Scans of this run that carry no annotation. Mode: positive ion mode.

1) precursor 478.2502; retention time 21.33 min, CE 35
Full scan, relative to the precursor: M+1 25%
m/z:460.357 I:100
m/z:359.181 I:60
m/z:288.066 I:11
m/z:270.154 I:9
m/z:341.129 I:5
m/z:272.151 I:3

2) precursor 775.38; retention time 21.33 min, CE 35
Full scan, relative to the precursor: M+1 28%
m/z:739.044 I:100
m/z:559.262 I:72
m/z:541.157 I:66
m/z:726.356 I:37
m/z:523.434 I:31
m/z:757.429 I:23
m/z:561.322 I:20
m/z:490.284 I:17
m/z:346.380 I:17
m/z:531.117 I:15
m/z:355.223 I:7
m/z:514.358 I:7
m/z:679.096 I:4

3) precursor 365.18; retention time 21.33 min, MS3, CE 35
m/z:347.220 I:100
m/z:305.211 I:75
m/z:203.007 I:7

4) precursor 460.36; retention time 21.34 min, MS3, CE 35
m/z:272.197 I:100
m/z:442.294 I:100
m/z:270.215 I:57
m/z:172.983 I:50
m/z:341.253 I:49
m/z:359.104 I:35
m/z:424.238 I:29
m/z:398.298 I:22
m/z:288.104 I:15
m/z:296.161 I:11
m/z:241.788 I:9
m/z:381.309 I:6
m/z:323.420 I:6
m/z:198.006 I:5

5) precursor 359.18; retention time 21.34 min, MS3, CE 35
m/z:341.231 I:100
m/z:331.043 I:24
m/z:297.241 I:13
m/z:288.096 I:13
m/z:323.440 I:8
m/z:201.190 I:5
m/z:313.991 I:4
m/z:315.513 I:3
m/z:270.350 I:3

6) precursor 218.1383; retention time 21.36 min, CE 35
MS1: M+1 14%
m/z:159.011 I:100
m/z:144.100 I:2

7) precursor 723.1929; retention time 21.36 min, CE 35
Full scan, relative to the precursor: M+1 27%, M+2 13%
m/z:381.089 I:100
m/z:704.719 I:61
m/z:518.987 I:29
m/z:609.266 I:19
m/z:411.701 I:13

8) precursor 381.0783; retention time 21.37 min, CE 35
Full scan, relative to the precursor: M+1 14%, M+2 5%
m/z:371.683 I:100
m/z:362.796 I:95
m/z:284.303 I:59
m/z:336.036 I:51
m/z:311.164 I:50
m/z:320.356 I:44
m/z:245.204 I:26
m/z:339.832 I:20
m/z:291.011 I:20
m/z:228.092 I:14
m/z:212.885 I:14
m/z:345.295 I:11
m/z:361.862 I:11

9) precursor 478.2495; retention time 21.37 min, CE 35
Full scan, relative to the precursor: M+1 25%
m/z:460.294 I:100
m/z:359.149 I:44
m/z:287.949 I:11
m/z:270.095 I:8
m/z:341.056 I:6
m/z:442.352 I:5
m/z:290.319 I:3
m/z:272.287 I:3

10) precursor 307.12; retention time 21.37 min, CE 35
m/z:164.003 I:100
m/z:143.991 I:9
m/z:265.979 I:4

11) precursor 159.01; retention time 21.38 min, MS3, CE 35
m/z:84.831 I:100

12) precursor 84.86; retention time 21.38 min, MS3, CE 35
m/z:56.785 I:100

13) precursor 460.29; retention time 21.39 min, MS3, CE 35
m/z:272.247 I:100
m/z:172.998 I:71
m/z:442.321 I:50
m/z:424.220 I:44
m/z:270.216 I:42
m/z:359.030 I:33
m/z:288.097 I:26
m/z:341.164 I:26
m/z:398.195 I:12
m/z:229.333 I:11
m/z:327.956 I:10
m/z:406.171 I:9
m/z:189.181 I:8
m/z:224.964 I:8

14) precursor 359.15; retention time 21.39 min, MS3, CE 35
m/z:341.182 I:100
m/z:288.064 I:37
m/z:315.097 I:14
m/z:323.277 I:12
m/z:314.309 I:12
m/z:330.956 I:10
m/z:269.982 I:9
m/z:331.573 I:6
m/z:313.076 I:5
m/z:260.197 I:5
m/z:189.122 I:4
m/z:296.079 I:4
m/z:272.305 I:3
m/z:324.083 I:3

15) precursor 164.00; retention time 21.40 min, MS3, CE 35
m/z:122.029 I:100
m/z:80.853 I:2

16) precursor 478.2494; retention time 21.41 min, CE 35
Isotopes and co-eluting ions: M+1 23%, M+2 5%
m/z:460.367 I:100
m/z:359.259 I:49
m/z:288.110 I:6
m/z:270.096 I:5
m/z:442.284 I:3
m/z:331.241 I:3
m/z:340.979 I:3
m/z:290.087 I:2

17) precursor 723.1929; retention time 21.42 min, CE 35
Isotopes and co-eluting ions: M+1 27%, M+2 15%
m/z:633.141 I:100
m/z:684.893 I:58
m/z:688.698 I:57
m/z:343.275 I:23
m/z:603.154 I:23
m/z:317.044 I:17
m/z:381.443 I:14

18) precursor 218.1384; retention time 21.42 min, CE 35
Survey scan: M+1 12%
m/z:158.985 I:100
m/z:84.928 I:32
m/z:144.009 I:2

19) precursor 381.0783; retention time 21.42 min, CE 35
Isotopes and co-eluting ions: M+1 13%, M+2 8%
m/z:372.403 I:100
m/z:279.219 I:26
m/z:303.117 I:23
m/z:326.097 I:18
m/z:336.336 I:13
m/z:349.258 I:8

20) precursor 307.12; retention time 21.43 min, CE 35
m/z:164.050 I:100
m/z:144.059 I:9
m/z:301.946 I:4
m/z:122.016 I:2

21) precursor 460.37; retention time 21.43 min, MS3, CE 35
m/z:272.215 I:100
m/z:442.314 I:55
m/z:172.997 I:51
m/z:288.129 I:37
m/z:424.262 I:35
m/z:341.117 I:35
m/z:359.320 I:35
m/z:270.246 I:34
m/z:228.944 I:18
m/z:399.188 I:12
m/z:398.241 I:9
m/z:189.005 I:5
m/z:130.083 I:5
m/z:241.796 I:3

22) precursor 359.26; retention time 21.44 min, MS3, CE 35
m/z:341.133 I:100
m/z:288.026 I:49
m/z:331.097 I:47
m/z:315.286 I:24
m/z:314.132 I:19
m/z:323.094 I:16
m/z:270.030 I:11
m/z:313.020 I:7
m/z:357.567 I:7
m/z:300.194 I:4
m/z:215.333 I:3
m/z:201.159 I:3
m/z:172.857 I:3

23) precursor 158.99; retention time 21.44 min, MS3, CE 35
m/z:84.823 I:100

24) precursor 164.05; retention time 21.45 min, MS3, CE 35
m/z:121.986 I:100

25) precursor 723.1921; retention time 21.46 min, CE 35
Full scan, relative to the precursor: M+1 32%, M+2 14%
m/z:677.360 I:100
m/z:381.234 I:62
m/z:658.851 I:50

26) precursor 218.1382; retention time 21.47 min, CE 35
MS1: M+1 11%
m/z:159.013 I:100
m/z:84.953 I:34
m/z:144.129 I:2

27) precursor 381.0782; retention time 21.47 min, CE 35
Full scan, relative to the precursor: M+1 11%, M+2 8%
m/z:363.429 I:100
m/z:327.155 I:91
m/z:336.302 I:59
m/z:309.022 I:36
m/z:227.207 I:23
m/z:339.191 I:16
m/z:365.243 I:14

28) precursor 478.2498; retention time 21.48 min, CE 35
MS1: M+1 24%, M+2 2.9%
m/z:461.355 I:100
m/z:360.245 I:33
m/z:359.305 I:22
m/z:341.798 I:6
m/z:270.027 I:5
m/z:443.321 I:4
m/z:271.164 I:4
m/z:289.098 I:4
m/z:332.038 I:2

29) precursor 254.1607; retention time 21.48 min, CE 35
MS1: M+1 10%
m/z:195.085 I:100
m/z:194.115 I:67
m/z:237.071 I:52
m/z:212.083 I:5
m/z:220.219 I:5

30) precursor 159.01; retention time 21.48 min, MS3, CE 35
m/z:84.943 I:100

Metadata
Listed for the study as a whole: food metagenome, blank sample
Acquired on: LTQ-FT (Thermo Fisher Scientific)
This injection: organism: food metagenome; food: Yogurt
Dataset: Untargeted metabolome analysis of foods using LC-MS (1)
